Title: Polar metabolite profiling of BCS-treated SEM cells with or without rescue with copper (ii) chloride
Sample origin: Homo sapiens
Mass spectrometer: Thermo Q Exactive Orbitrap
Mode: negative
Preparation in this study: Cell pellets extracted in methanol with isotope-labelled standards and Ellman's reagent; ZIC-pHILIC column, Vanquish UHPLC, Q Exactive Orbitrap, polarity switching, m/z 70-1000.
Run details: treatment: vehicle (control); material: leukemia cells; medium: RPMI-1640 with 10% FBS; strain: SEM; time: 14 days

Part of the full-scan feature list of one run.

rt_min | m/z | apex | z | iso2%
4.33 | 184.023 | 2.1e6 | - | -
4.35 | 164.018 | 3.7e6 | - | -
4.35 | 243.985 | 2.5e6 | - | -
4.37 | 257.959 | 1.3e7 | - | -
4.38 | 140.982 | 2.0e7 | - | -
4.38 | 200.013 | 2.4e6 | - | -
4.40 | 110.991 | 6.7e7 | - | -
4.40 | 168.984 | 1.7e7 | - | -
4.42 | 201.992 | 8.3e6 | - | -
4.42 | 395.173 | 6.4e6 | - | -
4.42 | 139.023 | 4.2e6 | - | -
4.45 | 122.991 | 6.3e7 | - | -
4.45 | 124.994 | 1.3e7 | - | -
4.45 | 232.986 | 4.1e6 | - | -
4.45 | 212.018 | 2.5e6 | - | -
4.47 | 123.986 | 3.8e6 | - | -
4.47 | 94.996 | 2.0e6 | - | -
4.49 | 395.051 | 2.5e6 | - | -
4.50 | 140.982 | 2.3e7 | - | -
4.50 | 87.997 | 4.6e6 | - | -
4.50 | 129.019 | 2.0e6 | - | -
4.52 | 154.985 | 9.8e6 | - | -
4.52 | 258.092 | 9.3e6 | - | -
4.52 | 138.968 | 3.1e6 | - | -
4.52 | 229.016 | 2.3e6 | - | -
4.54 | 153.992 | 1.3e7 | - | -
4.54 | 199.991 | 3.0e6 | - | -
4.57 | 394.758 | 6.8e6 | - | -
4.59 | 394.883 | 2.4e6 | - | -
4.59 | 110.991 | 7.4e7 | - | -
4.59 | 138.020 | 4.2e7 | - | -
4.59 | 139.989 | 2.8e7 | 1 | -
4.59 | 261.974 | 5.7e6 | - | -
4.59 | 206.990 | 4.1e6 | - | -
4.59 | 263.972 | 2.6e6 | - | -
4.59 | 398.806 | 2.0e6 | - | -
4.62 | 257.967 | 2.6e7 | - | -
4.62 | 199.983 | 1.7e7 | - | -
4.62 | 155.976 | 3.2e6 | - | -
4.64 | 110.991 | 6.8e7 | 1 | -
4.64 | 87.885 | 1.8e7 | - | -
4.64 | 107.991 | 9.0e6 | - | -
4.64 | 212.018 | 3.1e6 | - | -
4.64 | 262.988 | 2.7e6 | - | -
4.67 | 139.989 | 3.0e7 | - | -
4.67 | 257.872 | 9.5e6 | - | -
4.67 | 226.009 | 3.7e6 | - | -
4.67 | 198.002 | 3.3e6 | - | -
4.67 | 260.969 | 3.1e6 | - | -
4.67 | 243.985 | 3.0e6 | - | -
4.67 | 189.979 | 2.5e6 | - | -
4.69 | 233.982 | 3.0e7 | - | -
4.69 | 245.982 | 2.0e7 | - | -
4.69 | 306.967 | 4.5e6 | - | -
4.69 | 153.989 | 3.0e6 | - | -
4.69 | 247.977 | 2.4e6 | - | -
4.69 | 236.969 | 2.0e6 | - | -
4.71 | 152.989 | 1.9e8 | - | -
4.71 | 87.997 | 5.1e6 | - | -
4.71 | 225.997 | 3.8e6 | - | -
4.74 | 171.996 | 2.8e6 | - | -
4.74 | 214.995 | 2.4e6 | - | -
4.74 | 88.107 | 2.2e6 | - | -
4.78 | 391.181 | 2.0e6 | - | -
4.79 | 260.988 | 4.0e7 | - | -
4.79 | 193.008 | 1.0e7 | - | -
4.79 | 112.987 | 5.5e6 | - | -
4.79 | 138.968 | 3.3e6 | - | -
4.81 | 394.752 | 6.6e6 | - | -
4.81 | 232.986 | 4.3e6 | - | -
4.81 | 94.996 | 3.0e6 | - | -
4.84 | 200.018 | 3.0e7 | - | -
4.84 | 213.992 | 2.0e7 | - | -
4.84 | 258.000 | 9.8e6 | - | -
4.84 | 171.015 | 7.2e6 | - | -
4.84 | 795.941 | 2.9e6 | - | -
4.84 | 218.990 | 2.7e6 | - | -
4.84 | 258.026 | 2.3e6 | - | -
4.86 | 257.993 | 1.8e7 | - | -
4.86 | 198.986 | 2.2e6 | - | -
4.88 | 124.994 | 1.4e7 | - | -
4.88 | 123.994 | 5.7e6 | - | -
4.88 | 214.987 | 5.1e6 | - | -
4.88 | 261.974 | 4.8e6 | - | -
4.88 | 226.009 | 3.7e6 | - | -
4.88 | 124.987 | 3.6e6 | - | -
4.88 | 170.991 | 3.0e6 | - | -
4.88 | 353.974 | 2.9e6 | - | -
4.88 | 173.007 | 2.8e6 | - | -
4.91 | 227.005 | 2.0e7 | - | -
4.91 | 257.868 | 7.1e6 | - | -
4.91 | 197.977 | 6.2e6 | - | -
4.91 | 201.021 | 4.4e6 | - | -
4.93 | 257.970 | 2.3e7 | - | -
4.93 | 135.986 | 8.5e6 | - | -
4.93 | 394.761 | 8.5e6 | - | -
4.93 | 176.984 | 2.6e6 | - | -
4.93 | 168.046 | 2.6e6 | - | -
4.95 | 258.010 | 1.1e7 | - | -
4.96 | 110.991 | 6.8e7 | - | -
4.96 | 140.982 | 2.1e7 | - | -
4.96 | 395.174 | 7.5e6 | - | -
4.96 | 106.996 | 4.1e6 | - | -
4.96 | 138.980 | 3.0e6 | - | -
4.96 | 138.968 | 2.7e6 | - | -
4.98 | 139.989 | 3.4e7 | 1 | -
4.98 | 257.874 | 8.9e6 | - | -
5.01 | 352.971 | 1.6e7 | - | -
5.01 | 212.984 | 6.8e6 | - | -
5.03 | 138.020 | 4.8e7 | - | -
5.03 | 196.979 | 4.5e7 | - | -
5.03 | 244.974 | 9.5e6 | - | -
5.03 | 305.970 | 6.3e6 | - | -
5.03 | 256.973 | 4.9e6 | - | -
5.03 | 229.016 | 3.1e6 | - | -
5.03 | 241.974 | 3.0e6 | - | -
5.03 | 207.982 | 2.9e6 | - | -
5.05 | 122.991 | 5.6e7 | - | -
5.05 | 232.974 | 3.8e7 | - | -
5.05 | 257.996 | 2.7e7 | - | -
5.05 | 203.995 | 1.1e7 | - | -
5.05 | 82.996 | 3.9e6 | - | -
5.05 | 198.986 | 2.8e6 | - | -
5.05 | 164.018 | 2.6e6 | - | -
5.05 | 243.985 | 2.3e6 | - | -
5.07 | 395.175 | 7.9e6 | - | -
5.08 | 275.980 | 6.6e7 | - | -
5.08 | 260.980 | 3.9e7 | - | -
5.08 | 398.966 | 6.7e6 | - | -
5.08 | 202.987 | 3.6e6 | - | -
5.08 | 120.999 | 3.1e6 | - | -
5.08 | 184.023 | 2.9e6 | - | -
5.08 | 139.029 | 2.7e6 | - | -
5.10 | 110.991 | 6.5e7 | - | -
5.10 | 172.023 | 1.2e7 | - | -
5.10 | 228.997 | 4.0e6 | - | -
5.10 | 262.988 | 2.5e6 | - | -
5.12 | 258.010 | 1.1e7 | - | -
5.13 | 153.992 | 1.1e7 | - | -
5.13 | 795.941 | 3.0e6 | - | -
5.15 | 351.979 | 2.3e7 | - | -
5.15 | 174.002 | 4.6e6 | - | -
5.15 | 123.986 | 4.1e6 | - | -
5.15 | 138.002 | 3.8e6 | - | -
5.18 | 197.481 | 8.8e6 | - | -
5.18 | 258.097 | 5.8e6 | - | -
5.18 | 188.984 | 3.6e6 | - | -
5.18 | 138.968 | 3.3e6 | - | -
5.20 | 257.937 | 2.9e6 | - | -
5.20 | 205.974 | 3.4e6 | - | -
5.20 | 200.013 | 3.2e6 | - | -
5.20 | 218.990 | 2.3e6 | - | -
5.22 | 394.881 | 3.6e6 | - | -
5.22 | 155.993 | 1.6e7 | - | -
5.22 | 226.009 | 4.4e6 | - | -
5.22 | 306.967 | 4.2e6 | - | -
5.22 | 134.007 | 4.2e6 | - | -
5.22 | 394.747 | 4.0e6 | - | -
5.22 | 202.987 | 3.5e6 | - | -
5.22 | 88.107 | 3.0e6 | - | -
5.24 | 395.009 | 1.3e7 | - | -
5.25 | 110.991 | 6.4e7 | - | -
5.25 | 199.010 | 2.0e7 | - | -
5.25 | 153.992 | 1.0e7 | - | -
5.25 | 275.972 | 6.6e6 | - | -
5.25 | 82.996 | 2.5e6 | - | -
5.25 | 263.972 | 2.1e6 | - | -
5.27 | 205.987 | 3.0e7 | 1 | 11
5.27 | 228.013 | 1.6e7 | - | -
5.27 | 274.980 | 1.1e7 | - | -
5.27 | 257.963 | 9.8e6 | - | -
5.27 | 147.030 | 7.4e6 | - | -
5.27 | 162.002 | 7.4e6 | - | -
5.27 | 175.010 | 6.9e6 | - | -
5.27 | 214.995 | 3.6e6 | - | -
5.30 | 242.982 | 2.0e7 | - | -
5.30 | 87.996 | 7.8e6 | - | -
5.30 | 139.985 | 4.1e6 | - | -
5.30 | 228.008 | 3.3e6 | - | -
5.30 | 795.941 | 3.3e6 | - | -
5.30 | 258.026 | 2.4e6 | - | -
5.32 | 277.991 | 4.1e6 | - | -
5.32 | 395.050 | 3.5e6 | - | -
5.32 | 173.007 | 3.0e6 | - | -
5.32 | 138.942 | 2.3e6 | - | -
5.32 | 155.976 | 2.1e6 | - | -
5.35 | 110.991 | 6.8e7 | - | -
5.35 | 232.986 | 4.1e6 | - | -
5.35 | 260.969 | 3.6e6 | - | -
5.35 | 260.007 | 2.2e6 | - | -
5.35 | 255.980 | 2.2e6 | - | -
5.35 | 391.178 | 2.0e6 | - | -
5.37 | 197.987 | 3.1e8 | - | -
5.37 | 230.981 | 1.0e7 | - | -
5.37 | 277.995 | 7.8e6 | - | -
5.37 | 198.986 | 2.7e6 | - | -
5.37 | 189.979 | 2.5e6 | - | -
5.37 | 139.029 | 2.2e6 | - | -
5.39 | 303.975 | 5.5e7 | - | -
5.39 | 261.980 | 2.9e7 | - | -
